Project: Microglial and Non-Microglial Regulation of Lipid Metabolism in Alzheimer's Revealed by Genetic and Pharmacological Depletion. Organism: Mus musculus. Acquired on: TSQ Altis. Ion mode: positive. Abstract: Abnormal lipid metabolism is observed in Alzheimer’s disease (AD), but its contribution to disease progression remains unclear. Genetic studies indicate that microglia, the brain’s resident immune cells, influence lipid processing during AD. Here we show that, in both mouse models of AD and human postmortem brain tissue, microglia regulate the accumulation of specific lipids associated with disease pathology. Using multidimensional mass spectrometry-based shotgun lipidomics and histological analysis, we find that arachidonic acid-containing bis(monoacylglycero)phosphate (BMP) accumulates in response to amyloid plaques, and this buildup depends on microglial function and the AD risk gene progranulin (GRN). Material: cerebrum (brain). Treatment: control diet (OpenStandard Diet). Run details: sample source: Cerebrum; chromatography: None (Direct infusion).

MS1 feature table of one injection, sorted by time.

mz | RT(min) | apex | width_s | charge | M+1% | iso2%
996.2 | 6.32 | 1.8e5 | 15 | - | - | -
961.4 | 6.32 | 1.5e5 | 14 | - | - | -
984.1 | 6.32 | 1.3e5 | 6 | - | - | -
716.9 | 6.33 | 2.2e5 | 6 | - | - | -
638.5 | 6.33 | 2.1e5 | 37 | - | - | -
930.9 | 6.33 | 2.0e5 | 11 | - | - | -
951.4 | 6.33 | 2.0e5 | 10 | - | - | -
907.3 | 6.33 | 1.7e5 | 15 | - | - | -
703.9 | 6.33 | 1.7e5 | 8 | - | - | -
924.9 | 6.33 | 1.6e5 | 10 | - | - | -
976.0 | 6.33 | 1.4e5 | 10 | - | - | -
611.9 | 6.35 | 2.0e5 | 11 | - | - | -
666.4 | 6.35 | 1.8e5 | 26 | - | - | -
932.8 | 6.35 | 1.6e5 | 7 | - | - | -
908.8 | 6.35 | 1.5e5 | 6 | - | - | -
993.3 | 6.35 | 1.4e5 | 11 | - | - | -
702.8 | 6.36 | 1.9e5 | 13 | - | - | -
976.9 | 6.36 | 1.9e5 | 6 | 1 | 85 | -
982.9 | 6.36 | 1.9e5 | 37 | - | - | -
660.8 | 6.36 | 1.9e5 | 12 | - | - | -
604.9 | 6.37 | 2.1e5 | 10 | - | - | -
627.2 | 6.37 | 2.1e5 | 14 | - | - | -
636.5 | 6.37 | 1.9e5 | 27 | - | - | -
923.6 | 6.37 | 1.7e5 | 16 | - | - | -
994.0 | 6.37 | 1.4e5 | 4 | - | - | -
677.7 | 6.39 | 2.1e5 | 9 | - | - | -
932.5 | 6.39 | 2.1e5 | 34 | - | - | -
720.0 | 6.39 | 2.1e5 | 8 | - | - | -
678.5 | 6.39 | 1.9e5 | 7 | - | - | -
641.9 | 6.39 | 1.6e5 | 7 | - | - | -
612.7 | 6.40 | 2.2e5 | 18 | - | - | -
671.4 | 6.40 | 2.1e5 | 196 | - | - | -
979.7 | 6.40 | 2.1e5 | 51 | - | - | -
955.5 | 6.40 | 2.1e5 | 22 | - | - | -
706.0 | 6.40 | 1.9e5 | 26 | - | - | -
620.5 | 6.40 | 1.8e5 | 26 | - | - | -
902.1 | 6.41 | 2.1e5 | 24 | - | - | -
909.7 | 6.41 | 2.1e5 | 17 | - | - | -
953.5 | 6.41 | 2.0e5 | 37 | - | - | -
962.6 | 6.41 | 2.0e5 | 18 | - | - | -
984.4 | 6.41 | 1.9e5 | 40 | - | - | -
916.0 | 6.41 | 1.9e5 | 9 | 1 | 86 | -
657.6 | 6.41 | 1.9e5 | 20 | - | - | -
998.7 | 6.41 | 1.8e5 | 34 | - | - | -
875.2 | 6.41 | 1.7e5 | 14 | - | - | -
964.7 | 6.41 | 1.7e5 | 14 | - | - | -
966.4 | 6.41 | 1.7e5 | 4 | - | - | -
957.0 | 6.41 | 1.3e5 | 6 | - | - | -
628.2 | 6.43 | 2.1e5 | 39 | - | - | -
661.5 | 6.43 | 2.0e5 | 10 | - | - | -
898.0 | 6.43 | 1.9e5 | 6 | - | - | -
660.0 | 6.43 | 1.5e5 | 16 | - | - | -
959.0 | 6.43 | 1.4e5 | 10 | - | - | -
634.4 | 6.44 | 2.2e5 | 51 | - | - | -
901.7 | 6.44 | 2.1e5 | 45 | - | - | -
626.5 | 6.44 | 1.8e5 | 49 | - | - | -
951.7 | 6.44 | 1.7e5 | 10 | - | - | -
890.7 | 6.44 | 1.7e5 | 9 | - | - | -
947.2 | 6.44 | 1.6e5 | 6 | - | - | -
963.1 | 6.44 | 1.6e5 | 15 | - | - | -
924.0 | 6.45 | 1.7e5 | 10 | - | - | -
659.5 | 6.47 | 2.1e5 | 37 | - | - | -
602.8 | 6.47 | 2.0e5 | 6 | - | - | -
901.3 | 6.47 | 2.0e5 | 28 | - | - | -
985.5 | 6.47 | 1.9e5 | 47 | - | - | -
976.4 | 6.47 | 1.9e5 | 6 | - | - | -
609.9 | 6.47 | 1.8e5 | 5 | - | - | -
614.3 | 6.47 | 1.8e5 | 38 | - | - | -
642.5 | 6.47 | 1.8e5 | 12 | - | - | -
900.0 | 6.48 | 1.8e5 | 9 | - | - | -
990.1 | 6.48 | 1.7e5 | 5 | - | - | -
924.5 | 6.49 | 2.1e5 | 25 | - | - | -
949.8 | 6.49 | 1.8e5 | 18 | - | - | -
607.8 | 6.49 | 1.7e5 | 7 | - | - | -
931.9 | 6.49 | 1.6e5 | 7 | - | - | -
946.2 | 6.49 | 1.6e5 | 6 | - | - | -
974.2 | 6.49 | 1.5e5 | 25 | - | - | -
644.8 | 6.49 | 1.3e5 | 6 | - | - | -
627.6 | 6.51 | 2.0e5 | 36 | - | - | -
729.2 | 6.51 | 1.9e5 | 5 | - | - | -
671.2 | 6.51 | 1.8e5 | 8 | - | - | -
875.2 | 6.51 | 1.7e5 | 5 | - | - | -
686.6 | 6.52 | 2.1e5 | 7 | - | - | -
988.7 | 6.52 | 1.8e5 | 38 | - | - | -
917.5 | 6.53 | 2.0e5 | 31 | - | - | -
892.1 | 6.53 | 1.8e5 | 6 | - | - | -
620.1 | 6.53 | 1.8e5 | 31 | - | - | -
617.7 | 6.53 | 1.8e5 | 16 | - | - | -
601.9 | 6.53 | 1.4e5 | 13 | - | - | -
980.8 | 6.55 | 1.9e5 | 14 | - | - | -
931.0 | 6.55 | 1.8e5 | 4 | - | - | -
984.9 | 6.55 | 1.6e5 | 6 | - | - | -
857.3 | 6.56 | 2.1e5 | 5 | - | - | -
994.5 | 6.56 | 2.0e5 | 13 | - | - | -
643.4 | 6.56 | 1.9e5 | 170 | - | - | -
882.1 | 6.56 | 1.9e5 | 6 | - | - | -
876.9 | 6.56 | 1.7e5 | 3 | - | - | -
656.0 | 6.56 | 1.7e5 | 17 | - | - | -
937.8 | 6.56 | 1.6e5 | 9 | - | - | -
954.1 | 6.56 | 1.6e5 | 14 | - | - | -
